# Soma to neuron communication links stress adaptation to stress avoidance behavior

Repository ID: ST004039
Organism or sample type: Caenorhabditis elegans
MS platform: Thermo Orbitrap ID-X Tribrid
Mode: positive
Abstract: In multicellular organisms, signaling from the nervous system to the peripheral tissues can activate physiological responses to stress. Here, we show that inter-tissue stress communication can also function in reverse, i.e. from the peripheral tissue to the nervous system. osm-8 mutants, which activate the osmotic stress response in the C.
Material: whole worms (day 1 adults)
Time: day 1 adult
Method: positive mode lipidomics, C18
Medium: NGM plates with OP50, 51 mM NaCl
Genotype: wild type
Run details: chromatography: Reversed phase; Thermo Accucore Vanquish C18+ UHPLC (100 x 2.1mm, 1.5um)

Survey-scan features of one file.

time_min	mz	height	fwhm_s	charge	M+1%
19.18	596.5977	2.9e5	8	-	-
19.18	652.6243	2.4e5	11	-	-
19.18	789.6779	2.0e5	27	-	-
19.20	626.6083	6.9e5	8	-	-
19.20	950.7234	2.4e5	9	-	-
19.23	862.6919	9.1e5	8	-	-
19.23	856.6791	6.3e5	8	1	53
19.23	782.6446	5.0e5	6	-	-
19.23	834.7187	2.9e5	47	1	56
19.23	958.8069	1.8e5	26	1	68
19.25	792.7075	1.1e6	9	1	60
19.25	727.5847	7.6e5	8	-	-
19.25	930.7752	3.6e5	38	-	-
19.25	764.6598	2.1e5	23	-	-
19.25	694.6344	2.0e5	6	-	-
19.28	967.7551	6.6e5	9	1	35
19.28	956.7651	2.5e5	9	1	63
19.28	943.6788	2.1e5	8	-	-
19.31	776.6766	8.7e5	9	-	-
19.31	906.7751	8.6e5	21	1	62
19.31	652.6601	5.5e5	6	-	-
19.31	944.7912	3.3e5	23	1	72
19.31	753.6000	2.0e5	12	-	-
19.33	738.6608	1.7e6	8	1	46
19.33	755.6655	1.6e6	6	1	46
19.33	798.7331	1.5e6	6	1	63
19.33	719.5946	1.4e6	6	-	-
19.33	780.7075	5.8e5	9	1	51
19.33	726.6603	3.2e5	6	-	-
19.33	728.6911	2.7e5	11	-	-
19.33	936.7648	2.5e5	26	1	68
19.36	992.7701	7.9e5	5	1	87
19.36	698.6301	6.9e5	6	1	51
19.36	863.6952	5.8e5	15	-	-
19.36	684.6135	5.4e5	6	1	46
19.36	676.6237	4.1e5	8	-	-
19.36	813.6795	2.8e5	9	-	-
19.36	698.6154	2.8e5	8	-	-
19.36	715.5857	2.6e5	12	-	-
19.36	910.7499	2.6e5	50	-	-
19.38	824.6760	1.1e6	8	1	57
19.38	862.7489	1.1e6	15	1	55
19.38	676.6599	8.5e5	6	-	-
19.38	852.7064	3.4e5	6	1	41
19.38	939.7836	2.5e5	64	-	-
19.38	808.7026	2.2e5	8	1	51
19.41	926.7230	1.2e6	6	1	56
19.41	928.7962	1.2e6	15	1	64
19.41	1008.7991	7.8e5	8	1	66
19.41	432.2955	4.5e5	187	-	-
19.41	982.7830	4.4e5	12	1	63
19.41	895.7356	1.9e5	9	-	-
19.43	662.6446	1.5e6	9	1	43
19.43	700.6599	8.2e5	6	1	48
19.43	732.7225	8.2e5	8	1	55
19.43	920.7907	7.1e5	30	1	59
19.43	690.6760	5.8e5	9	1	49
19.43	848.7334	4.9e5	58	1	67
19.43	770.7387	4.7e5	5	1	52
19.43	875.7530	4.6e5	52	-	-
19.43	746.7381	4.6e5	8	1	64
19.43	506.3323	2.9e5	178	-	-
19.43	812.7335	2.2e5	11	-	-
19.43	703.6707	2.1e5	6	-	-
19.43	645.6179	1.9e5	8	-	-
19.46	896.7490	2.0e6	6	1	70
19.46	868.7171	1.4e6	6	1	61
19.46	786.6605	7.9e5	27	1	75
19.46	855.7069	5.0e5	6	-	-
19.46	388.2694	3.9e5	196	-	-
19.46	460.2905	2.6e5	212	-	-
19.46	833.5849	2.5e5	6	-	-
19.46	518.3322	2.0e5	55	-	-
19.46	502.3373	2.0e5	12	-	-
19.46	1021.8022	1.8e5	15	-	-
19.48	812.6757	1.9e6	15	-	-
19.48	1032.7985	1.6e6	6	1	63
19.48	652.6600	1.5e6	8	1	45
19.48	914.7804	1.3e6	46	-	-
19.48	850.6915	9.7e5	15	1	61
19.48	664.6241	7.2e5	8	1	43
19.48	1133.9187	4.2e5	6	-	-
19.48	1120.9075	3.1e5	5	-	-
19.48	692.6551	2.9e5	8	-	-
19.48	894.7755	2.6e5	20	1	57
19.48	362.2537	1.9e5	151	-	-
19.48	911.7532	1.8e5	50	-	-
19.51	886.7493	5.9e5	26	1	61
19.53	664.6602	2.2e6	6	1	48
19.53	774.6605	1.1e6	24	1	49
19.53	932.7908	7.5e5	15	1	64
19.53	970.8431	4.5e5	17	-	-
19.53	413.2661	4.3e5	24	-	-
19.53	844.6783	4.1e5	8	-	-
19.53	696.6867	4.1e5	18	-	-
19.53	960.8218	3.5e5	11	1	49
19.56	813.6797	9.6e5	9	-	-
19.56	822.7180	3.2e5	12	1	54
19.56	908.7900	2.6e5	21	1	77
19.58	748.6447	1.9e6	8	1	51
19.58	698.6292	7.5e5	6	1	55
19.58	702.6394	3.1e5	8	-	-
19.61	718.6708	2.0e6	8	1	52
19.61	760.7177	1.8e6	8	1	50
19.61	806.7232	1.7e6	8	1	59
19.61	650.6446	1.4e6	6	-	-
19.61	878.7808	1.4e6	11	-	-
19.61	720.7228	1.2e6	6	-	-
19.61	741.6002	7.1e5	9	1	37
19.61	774.7333	6.8e5	6	-	-
19.61	633.6183	4.1e5	6	-	-
19.61	837.7370	2.9e5	9	-	-
19.61	674.6163	2.6e5	6	-	-
19.61	393.2909	2.0e5	163	-	-
19.61	919.6782	1.8e5	15	-	-
19.63	752.6769	2.3e6	8	1	45
19.63	888.7649	1.7e6	12	1	62
19.63	796.7540	1.1e6	6	-	-
19.63	794.7233	1.1e6	8	1	57
19.63	754.7071	8.7e5	6	-	-
19.63	852.7650	5.5e5	9	1	60
19.63	731.6658	5.2e5	6	-	-
19.63	729.6005	5.0e5	6	1	37
19.63	806.6884	2.0e5	8	-	-
19.63	768.7031	2.0e5	17	-	-
19.66	800.6761	2.3e6	14	1	62
19.66	924.7650	4.4e5	35	1	56
19.66	971.8466	2.8e5	26	-	-
19.66	684.6132	2.5e5	9	-	-
19.69	717.6867	1.4e6	6	1	50
19.69	900.7650	1.1e6	30	1	63
19.69	996.7988	9.8e5	11	1	75
19.69	732.7229	7.9e5	5	-	-
19.69	926.7803	7.8e5	27	1	61
19.69	946.8068	6.7e5	15	1	81
19.69	874.7492	6.5e5	61	-	-
19.69	945.6945	4.6e5	8	-	-
19.69	609.5815	3.2e5	11	-	-
19.69	1083.9045	2.6e5	15	1	95
19.69	627.6117	2.0e5	11	-	-
19.69	697.6897	1.9e5	12	-	-
19.69	654.6401	1.8e5	11	-	-
19.69	922.8045	1.8e5	27	-	-
19.69	821.7060	1.7e5	14	-	-
19.69	974.8373	1.7e5	11	1	92
19.71	659.6338	1.6e6	6	1	54
19.71	858.6945	8.1e5	6	1	60
19.71	681.6154	7.9e5	6	-	-
19.74	959.8455	4.1e5	50	-	-
19.74	935.8102	4.1e5	18	-	-
19.74	767.6158	3.5e5	9	-	-
19.74	810.7178	3.1e5	9	-	-
19.76	876.7648	1.7e6	26	1	53
19.76	893.7995	1.5e6	11	-	-
19.76	866.7801	1.1e6	8	1	70
19.76	728.6549	7.5e5	6	-	-
19.76	832.7389	7.3e5	8	1	84
19.76	972.8582	5.7e5	30	1	73
19.76	652.6239	4.6e5	9	-	-
19.76	944.7567	3.1e5	15	-	-
19.76	1022.8140	3.0e5	12	1	67
19.76	792.6938	2.8e5	15	-	-
19.76	950.7804	2.6e5	15	-	-
19.79	1010.8143	1.5e6	8	1	66
19.79	666.6759	1.3e6	9	1	50
19.79	712.6447	1.2e6	8	1	42
19.79	1016.8035	1.2e6	5	1	58
19.79	907.6781	8.2e5	9	1	74
19.79	994.7857	7.3e5	6	1	76
19.79	972.7990	6.6e5	6	1	79
19.79	954.8114	4.4e5	46	1	85
19.79	520.3478	2.6e5	101	-	-
19.79	432.3319	2.3e5	82	-	-
19.81	716.6550	2.2e6	11	1	58
19.81	838.6914	2.2e6	8	1	68
19.81	766.6920	1.5e6	8	-	-
19.81	702.6758	1.0e6	11	1	55
19.81	794.7228	8.7e5	6	-	-
19.81	942.8113	8.6e5	20	1	87
19.81	786.7331	7.6e5	11	1	53
19.81	744.6866	7.0e5	11	1	63
19.81	661.6130	6.3e5	8	1	54
19.81	809.7423	6.1e5	9	1	26
19.81	1097.9189	5.2e5	9	1	65
19.81	1111.9349	3.4e5	15	1	82
19.81	800.7489	3.3e5	6	-	-
19.81	820.7030	2.5e5	17	-	-
19.81	743.6159	2.1e5	17	-	-
19.84	748.7174	1.8e6	8	1	44
19.84	706.6708	1.4e6	8	1	51
19.84	984.7985	1.0e6	6	1	73
19.84	762.7328	7.5e5	8	1	58
19.84	915.7838	6.9e5	46	-	-
19.84	279.1591	6.5e5	315	-	-
19.84	934.8058	6.2e5	30	-	-
19.84	772.7536	5.7e5	9	1	61
19.84	708.7227	5.7e5	6	-	-
19.84	940.7960	5.6e5	26	1	80
19.84	720.7227	5.1e5	6	-	-
19.84	719.6657	4.5e5	8	-	-
